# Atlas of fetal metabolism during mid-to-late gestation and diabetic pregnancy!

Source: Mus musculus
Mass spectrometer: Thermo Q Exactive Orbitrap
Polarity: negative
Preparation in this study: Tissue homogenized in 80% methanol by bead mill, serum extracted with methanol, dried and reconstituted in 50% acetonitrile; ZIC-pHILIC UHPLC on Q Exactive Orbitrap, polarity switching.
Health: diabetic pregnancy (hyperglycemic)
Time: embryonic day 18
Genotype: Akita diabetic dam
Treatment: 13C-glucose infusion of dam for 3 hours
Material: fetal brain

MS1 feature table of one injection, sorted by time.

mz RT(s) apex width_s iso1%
116.033 293 1.9e5 35 -
126.018 293 1.5e5 28 9
74.023 293 1.0e5 28 -
322.007 293 1.0e5 22 -
319.075 293 5.4e4 16 -
146.064 293 3.8e4 28 -
104.033 293 3.7e4 25 -
146.050 293 3.6e4 22 -
100.039 293 3.4e4 31 -
337.086 293 3.4e4 25 -
168.026 293 3.3e4 28 -
359.129 293 3.0e4 16 -
244.030 293 2.8e4 16 -
293.097 293 2.8e4 16 -
317.077 293 2.8e4 19 -
139.013 293 2.3e4 25 -
343.061 293 2.1e4 67 -
278.123 293 1.9e4 25 -
234.096 293 1.8e4 22 -
106.039 293 1.8e4 41 -
266.088 293 1.8e4 22 -
215.102 293 1.7e4 19 -
82.028 293 1.7e4 35 -
147.041 293 1.6e4 19 -
478.158 293 1.5e4 25 -
84.044 293 1.5e4 13 -
192.031 296 1.2e5 47 -
210.042 296 5.7e4 31 -
126.903 296 4.8e4 19 -
357.132 296 3.6e4 25 -
148.036 296 3.2e4 22 -
182.011 296 2.8e4 22 -
184.951 296 2.4e4 89 -
289.053 296 2.1e4 32 -
287.123 296 1.7e4 19 -
199.070 296 1.7e4 16 -
322.058 296 1.7e4 19 -
384.150 296 1.6e4 16 -
143.044 296 1.3e4 25 -
203.066 299 1.6e5 28 14
320.009 299 6.3e4 25 -
176.000 299 3.3e4 25 -
209.022 299 2.9e4 25 -
134.026 299 2.4e4 19 -
124.984 299 2.3e4 16 -
112.997 299 1.2e4 29 -
414.168 302 2.0e5 29 19
320.159 302 1.2e5 19 16
183.028 302 4.6e4 44 -
184.966 302 4.6e4 22 -
216.097 302 3.6e4 25 -
407.170 302 3.5e4 19 -
241.037 302 3.4e4 25 -
124.994 302 3.3e4 16 -
203.089 302 2.7e4 25 -
124.993 302 2.5e4 16 -
124.974 302 2.4e4 19 -
146.091 302 2.3e4 19 -
182.055 302 2.1e4 16 -
94.991 302 2.0e4 73 -
168.039 302 2.0e4 22 -
372.115 302 1.9e4 12 -
415.073 302 1.6e4 22 -
114.934 302 1.4e4 76 -
336.896 302 1.3e4 19 -
268.069 302 1.2e4 32 -
122.974 305 1.3e5 82 -
230.102 305 1.2e5 25 13
298.955 305 9.8e4 19 -
140.984 305 7.7e4 79 -
429.151 305 7.3e4 22 26
336.077 305 7.1e4 22 -
180.032 305 5.0e4 22 -
315.037 305 4.1e4 16 -
351.062 305 4.0e4 16 -
116.049 305 3.4e4 22 -
146.971 305 3.2e4 25 -
125.989 305 3.1e4 22 -
436.149 305 3.0e4 29 -
182.979 305 2.9e4 13 -
185.020 305 2.8e4 22 -
142.064 305 1.9e4 16 -
206.075 305 1.8e4 12 -
141.065 305 1.8e4 19 -
204.078 305 1.7e4 22 -
377.046 305 1.7e4 19 -
86.023 305 1.7e4 120 -
359.074 305 1.6e4 12 -
193.035 305 1.4e4 32 -
219.097 305 1.3e4 13 -
281.029 305 1.3e4 16 -
451.133 305 1.3e4 12 -
306.074 305 1.2e4 32 -
349.039 305 1.2e4 22 -
137.034 308 1.8e5 25 -
155.044 308 1.2e5 22 -
338.071 308 1.1e5 16 -
225.054 308 8.3e4 47 -
315.001 308 7.1e4 22 -
299.006 308 5.5e4 22 -
